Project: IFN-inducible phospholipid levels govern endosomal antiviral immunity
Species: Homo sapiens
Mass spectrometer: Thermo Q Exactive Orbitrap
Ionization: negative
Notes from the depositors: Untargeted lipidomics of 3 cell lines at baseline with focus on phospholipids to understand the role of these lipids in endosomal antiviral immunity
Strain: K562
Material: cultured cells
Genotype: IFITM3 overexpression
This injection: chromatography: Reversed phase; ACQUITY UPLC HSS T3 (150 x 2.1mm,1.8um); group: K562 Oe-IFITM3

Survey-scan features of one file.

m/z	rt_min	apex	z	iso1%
507.149	8.97	6.7e3	-	-
723.499	8.97	6.3e3	-	-
702.546	8.97	5.7e3	-	-
519.152	8.97	5.1e3	-	-
535.388	8.97	4.8e3	-	-
180.923	8.97	4.4e3	-	-
255.136	8.99	5.8e3	-	-
172.142	8.99	5.2e3	-	-
206.007	8.99	4.8e3	-	-
1398.898	9.00	2.1e4	-	-
1337.873	9.00	1.8e4	-	-
771.577	9.00	6.9e3	-	-
775.536	9.00	6.3e3	-	-
153.066	9.00	5.6e3	-	-
714.547	9.01	2.8e4	-	-
166.087	9.01	6.7e3	-	-
857.650	9.01	5.2e3	-	-
295.265	9.01	4.6e3	-	-
342.200	9.02	6.1e3	-	-
243.197	9.02	6.0e3	-	-
285.208	9.02	5.3e3	-	-
215.129	9.02	4.7e3	-	-
821.613	9.03	9.8e3	-	-
471.335	9.03	6.3e3	-	-
311.136	9.03	6.2e3	-	-
202.940	9.03	6.1e3	-	-
225.927	9.03	5.3e3	-	-
410.249	9.03	5.0e3	-	-
389.293	9.04	3.4e4	-	-
480.311	9.04	1.6e4	-	-
209.005	9.04	7.1e3	-	-
355.323	9.06	2.1e4	-	-
1399.900	9.06	1.2e4	-	-
250.146	9.06	1.0e4	-	-
1339.878	9.06	8.5e3	-	-
527.292	9.06	5.5e3	-	-
235.135	9.06	5.1e3	-	-
1280.002	9.08	1.3e4	-	-
826.563	9.08	7.6e3	-	-
850.606	9.08	5.6e3	-	-
154.947	9.10	2.0e4	-	-
487.229	9.10	1.3e4	-	-
829.582	9.10	6.6e3	-	-
183.114	9.10	6.4e3	-	-
158.082	9.10	6.1e3	-	-
229.110	9.10	4.9e3	-	-
419.241	9.12	3.1e4	-	-
422.216	9.12	3.0e4	-	-
255.658	9.12	2.9e4	-	-
657.374	9.12	2.8e4	-	-
417.181	9.12	1.9e4	-	-
779.575	9.12	1.7e4	-	-
537.349	9.12	1.6e4	-	-
391.210	9.12	1.6e4	-	-
399.208	9.12	1.6e4	-	-
413.224	9.12	1.6e4	-	-
272.884	9.12	1.4e4	-	-
176.895	9.12	1.3e4	-	-
418.179	9.12	1.3e4	-	-
361.249	9.12	1.2e4	-	-
473.212	9.12	1.1e4	-	-
237.872	9.12	9.4e3	-	-
553.179	9.12	9.3e3	-	-
167.082	9.12	8.5e3	-	-
234.873	9.12	8.2e3	-	-
223.134	9.12	7.8e3	-	-
429.199	9.12	7.6e3	-	-
328.185	9.12	7.3e3	-	-
201.113	9.12	6.2e3	-	-
236.097	9.12	6.1e3	-	-
485.166	9.12	5.9e3	-	-
809.520	9.12	5.9e3	-	-
155.107	9.12	5.8e3	-	-
296.224	9.12	5.8e3	-	-
209.155	9.12	5.6e3	-	-
473.172	9.14	3.6e4	1	37
519.178	9.14	2.2e4	-	-
729.414	9.14	1.6e4	-	-
771.461	9.14	1.6e4	1	59
159.978	9.14	1.5e4	-	-
215.052	9.14	9.7e3	-	-
215.166	9.14	8.4e3	-	-
481.211	9.14	7.6e3	-	-
281.213	9.14	7.6e3	-	-
241.073	9.14	7.5e3	-	-
208.935	9.14	6.7e3	-	-
163.840	9.14	6.2e3	-	-
283.139	9.14	6.2e3	-	-
205.160	9.14	6.0e3	-	-
531.331	9.17	2.7e4	-	-
197.118	9.17	1.2e4	-	-
533.194	9.17	7.6e3	-	-
227.129	9.17	7.0e3	-	-
158.978	9.17	5.9e3	-	-
265.012	9.17	5.8e3	-	-
229.145	9.17	5.5e3	-	-
185.911	9.19	5.4e3	-	-
223.029	9.21	3.4e4	-	-
239.060	9.21	1.8e4	-	-
235.954	9.21	7.9e3	-	-
393.297	9.23	1.6e4	-	-
524.095	9.23	6.8e3	-	-
168.103	9.23	5.2e3	-	-
314.169	9.25	6.7e3	-	-
491.321	9.27	1.7e4	1	44
209.119	9.27	4.7e3	-	-
333.230	9.30	2.8e4	-	-
829.537	9.30	6.8e3	-	-
808.670	9.30	5.3e3	-	-
293.250	9.31	1.3e4	-	-
873.526	9.31	5.6e3	-	-
355.287	9.32	3.5e4	-	-
485.350	9.32	1.0e4	-	-
295.265	9.32	5.5e3	-	-
475.175	9.33	8.0e3	-	-
353.308	9.33	7.3e3	-	-
349.237	9.34	2.7e4	-	-
366.227	9.34	2.4e4	-	-
727.613	9.34	9.4e3	-	-
327.255	9.34	9.4e3	-	-
758.501	9.34	8.8e3	-	-
291.009	9.34	8.2e3	-	-
792.577	9.34	7.7e3	-	-
699.500	9.34	5.9e3	-	-
158.978	9.34	4.8e3	-	-
363.253	9.36	3.0e4	-	-
381.175	9.36	2.7e4	-	-
613.526	9.36	2.5e4	1	48
521.267	9.36	2.1e4	-	-
1180.007	9.36	9.9e3	-	-
431.241	9.36	7.7e3	-	-
411.167	9.36	6.6e3	-	-
325.152	9.36	6.2e3	-	-
483.154	9.39	6.5e3	-	-
169.098	9.39	6.4e3	-	-
166.087	9.39	6.2e3	-	-
163.087	9.39	5.9e3	-	-
160.072	9.41	6.0e3	-	-
651.343	9.41	5.7e3	-	-
505.336	9.41	5.5e3	-	-
425.183	9.41	5.4e3	-	-
157.900	9.42	8.3e3	-	-
827.566	9.42	7.9e3	-	-
332.175	9.42	7.0e3	-	-
195.139	9.42	4.6e3	-	-
257.926	9.44	6.2e3	-	-
171.066	9.44	5.9e3	-	-
280.237	9.44	5.7e3	-	-
559.362	9.46	1.3e4	-	-
282.245	9.46	1.2e4	-	-
815.564	9.46	5.9e3	-	-
829.582	9.46	5.7e3	-	-
485.166	9.46	5.5e3	-	-
472.242	9.48	2.1e4	-	-
715.550	9.48	1.3e4	-	-
509.149	9.48	1.2e4	-	-
521.329	9.48	7.9e3	-	-
729.566	9.48	5.8e3	-	-
538.167	9.48	5.1e3	-	-
476.327	9.49	8.4e3	-	-
199.098	9.49	7.0e3	-	-
353.217	9.49	6.2e3	-	-
621.192	9.49	6.0e3	-	-
871.666	9.50	2.7e4	-	-
536.168	9.50	2.5e4	-	-
283.259	9.50	8.8e3	-	-
551.196	9.50	8.4e3	-	-
828.617	9.50	8.1e3	-	-
533.193	9.50	6.1e3	-	-
237.872	9.50	5.9e3	-	-
766.583	9.50	5.9e3	-	-
519.151	9.50	5.6e3	-	-
209.949	9.50	5.3e3	-	-
296.224	9.50	5.3e3	-	-
281.213	9.52	6.6e3	-	-
809.519	9.52	8.0e3	-	-
169.098	9.52	5.4e3	-	-
872.672	9.54	1.0e4	-	-
239.166	9.54	8.2e3	-	-
257.177	9.56	6.6e3	-	-
679.405	9.56	6.5e3	-	-
201.941	9.56	5.3e3	-	-
847.587	9.58	6.2e3	-	-
209.155	9.58	5.0e3	-	-
808.671	9.60	9.2e3	-	-
844.649	9.62	1.3e4	-	-
646.296	9.62	8.2e3	-	-
231.944	9.62	8.2e3	-	-
219.876	9.62	6.9e3	-	-
702.544	9.62	6.4e3	-	-
301.240	9.62	6.2e3	-	-
595.373	9.62	5.5e3	-	-
393.286	9.64	1.6e4	-	-
455.252	9.64	1.3e4	-	-
1465.972	9.64	9.4e3	-	-
768.558	9.64	7.4e3	-	-
166.087	9.64	7.2e3	-	-
485.166	9.64	5.6e3	-	-
493.366	9.66	9.6e3	-	-
777.553	9.66	8.2e3	-	-
197.020	9.66	7.0e3	-	-
303.234	9.66	7.0e3	-	-
483.330	9.66	6.6e3	-	-
520.179	9.68	8.6e3	-	-
800.547	9.68	5.8e3	-	-
155.874	9.69	9.5e3	-	-
541.308	9.69	7.6e3	-	-
283.139	9.69	6.1e3	-	-
474.311	9.70	6.9e3	-	-
165.837	9.70	6.7e3	-	-
238.913	9.70	6.7e3	-	-
778.571	9.72	2.5e4	-	-
176.083	9.72	9.6e3	-	-
253.182	9.72	5.7e3	-	-
705.556	9.73	7.0e3	-	-
730.543	9.73	6.4e3	-	-
235.135	9.73	6.0e3	-	-
422.081	9.75	7.9e3	-	-
239.068	9.75	7.2e3	-	-
461.160	9.75	6.7e3	-	-
575.351	9.78	2.4e4	-	-
178.880	9.78	1.4e4	-	-
656.193	9.78	1.0e4	-	-
351.253	9.78	8.1e3	-	-
158.082	9.78	5.5e3	-	-
368.248	9.80	1.0e4	-	-
270.976	9.80	6.8e3	-	-
838.560	9.82	1.2e4	-	-
465.129	9.82	8.7e3	-	-
843.634	9.82	8.7e3	-	-
723.500	9.82	8.5e3	-	-
235.954	9.82	6.7e3	-	-
237.872	9.82	6.0e3	-	-
219.978	9.82	5.9e3	-	-
535.388	9.85	1.0e4	-	-
809.519	9.85	9.8e3	-	-
517.218	9.85	8.0e3	-	-
489.192	9.85	7.7e3	-	-
453.306	9.85	7.6e3	-	-
172.994	9.85	7.5e3	-	-
616.322	9.85	6.6e3	-	-
238.871	9.87	7.6e3	-	-
524.096	9.87	7.2e3	-	-
815.564	9.87	6.6e3	-	-
353.202	9.87	5.8e3	-	-
537.324	9.89	3.4e4	-	-
753.568	9.89	2.2e4	-	-
551.340	9.89	1.9e4	1	41
492.321	9.89	8.2e3	-	-
160.072	9.89	5.5e3	-	-
761.520	9.90	1.8e4	-	-
563.223	9.90	6.3e3	-	-
740.563	9.92	1.2e4	-	-
255.248	9.92	9.6e3	-	-
771.577	9.92	9.2e3	-	-
183.005	9.92	7.5e3	-	-
608.368	9.92	7.4e3	-	-
208.935	9.92	7.0e3	-	-
475.324	9.94	3.0e4	1	38
559.357	9.94	2.9e4	1	45
535.345	9.94	1.8e4	-	-
295.265	9.94	1.7e4	-	-
202.940	9.94	9.1e3	-	-
314.169	9.94	6.6e3	-	-
206.007	9.96	7.3e3	-	-
344.981	9.96	7.0e3	-	-
758.501	9.99	9.2e3	-	-
276.993	9.99	8.8e3	-	-
814.561	10.01	1.3e4	-	-
775.536	10.01	7.4e3	-	-
751.550	10.01	7.1e3	-	-
858.587	10.01	7.0e3	-	-
698.516	10.01	7.0e3	-	-
291.009	10.01	6.0e3	-	-
772.588	10.03	1.2e4	-	-
829.536	10.03	9.8e3	-	-
527.397	10.06	1.8e4	-	-
190.099	10.06	1.1e4	-	-
166.087	10.06	6.8e3	-	-
699.500	10.06	6.8e3	-	-
842.594	10.08	1.2e4	-	-
231.944	10.08	9.1e3	-	-
873.606	10.08	8.2e3	-	-
353.217	10.08	7.3e3	-	-
697.491	10.10	1.6e4	-	-
840.616	10.10	7.5e3	-	-
404.106	10.10	6.2e3	-	-
812.549	10.13	3.4e4	-	-
599.252	10.13	1.1e4	-	-
916.628	10.13	1.1e4	-	-
481.286	10.13	8.1e3	-	-
165.837	10.13	7.3e3	-	-
746.566	10.15	2.3e4	-	-
494.214	10.15	9.8e3	-	-
262.977	10.15	9.3e3	-	-
902.612	10.15	8.9e3	-	-
1018.745	10.15	8.6e3	-	-
660.369	10.15	8.3e3	-	-
163.840	10.15	6.9e3	-	-
519.350	10.17	3.0e4	-	-
1383.879	10.17	1.6e4	-	-
461.161	10.17	9.9e3	-	-
868.647	10.17	8.0e3	-	-
298.248	10.17	7.9e3	-	-
154.087	10.17	6.3e3	-	-
189.017	10.17	6.3e3	-	-
810.531	10.20	3.6e4	-	-
797.594	10.20	1.8e4	-	-
257.926	10.20	9.4e3	-	-
387.116	10.20	8.2e3	-	-
873.525	10.20	7.9e3	-	-
887.576	10.20	7.4e3	-	-
766.581	10.22	1.2e4	1	58
1399.899	10.22	8.9e3	-	-
1004.730	10.22	8.8e3	-	-
219.978	10.22	7.9e3	-	-
171.066	10.22	6.8e3	-	-
397.160	10.22	6.0e3	-	-
808.518	10.24	1.6e4	-	-
585.401	10.24	1.3e4	-	-
225.927	10.24	9.7e3	-	-
705.556	10.24	8.6e3	-	-
910.662	10.27	1.7e4	-	-
794.546	10.27	9.1e3	-	-
755.582	10.27	9.1e3	-	-
201.941	10.27	7.5e3	-	-
494.362	10.27	6.9e3	-	-
250.146	10.27	6.7e3	-	-
901.599	10.29	1.5e4	-	-
942.639	10.29	1.1e4	-	-
535.388	10.29	9.6e3	-	-
151.087	10.29	7.8e3	-	-
782.654	10.31	2.0e4	-	-
562.226	10.31	1.6e4	-	-
824.586	10.31	1.3e4	-	-
196.994	10.31	1.1e4	-	-
162.934	10.31	9.8e3	-	-
638.183	10.31	9.5e3	-	-
760.517	10.34	3.5e4	-	-
389.280	10.34	2.5e4	-	-
685.404	10.34	2.5e4	-	-
421.301	10.34	2.4e4	-	-
834.535	10.34	2.2e4	1	60
811.534	10.34	2.2e4	-	-
799.492	10.34	2.1e4	-	-
784.517	10.34	1.8e4	1	50
683.317	10.34	1.8e4	1	58
575.241	10.34	1.5e4	-	-
402.133	10.34	1.3e4	-	-
575.186	10.34	1.1e4	-	-
461.100	10.34	1.1e4	-	-
162.019	10.34	1.0e4	-	-
583.300	10.34	9.4e3	-	-
324.156	10.34	9.0e3	-	-
919.604	10.34	8.9e3	-	-
427.240	10.36	3.0e4	-	-
343.221	10.36	2.7e4	-	-
460.227	10.36	2.7e4	-	-
436.231	10.36	2.3e4	-	-
441.255	10.36	2.1e4	-	-
1066.928	10.36	2.1e4	-	-
1070.877	10.36	2.0e4	-	-
462.203	10.36	1.9e4	-	-
447.207	10.36	1.9e4	-	-
461.224	10.36	1.7e4	-	-
814.599	10.36	1.6e4	-	-
465.177	10.36	1.6e4	-	-
501.244	10.36	1.6e4	-	-
240.871	10.36	1.3e4	-	-
673.484	10.36	1.3e4	-	-
724.532	10.36	1.0e4	-	-
238.871	10.36	8.5e3	-	-
332.272	10.38	1.2e4	-	-
783.658	10.41	1.7e4	-	-
759.577	10.41	1.4e4	-	-
541.308	10.41	9.7e3	-	-
563.224	10.41	9.7e3	-	-
872.643	10.43	2.1e4	-	-
198.904	10.43	7.8e3	-	-
1465.972	10.45	9.4e3	-	-
809.519	10.45	9.4e3	-	-
1399.899	10.45	9.0e3	-	-
255.220	10.45	8.2e3	-	-
339.234	10.47	1.1e4	-	-
225.927	10.47	9.6e3	-	-
758.501	10.47	8.5e3	-	-
842.632	10.50	3.3e4	-	-
796.590	10.50	3.1e4	-	-
837.552	10.50	2.6e4	-	-
914.614	10.50	2.1e4	1	75
383.355	10.50	1.7e4	-	-
160.973	10.50	1.4e4	-	-
872.603	10.50	1.2e4	-	-
355.160	10.50	1.1e4	-	-
178.880	10.50	9.1e3	-	-
225.150	10.50	7.7e3	-	-
520.354	10.52	1.9e4	-	-
690.607	10.52	1.8e4	-	-
902.611	10.52	1.0e4	-	-
232.925	10.52	1.0e4	-	-
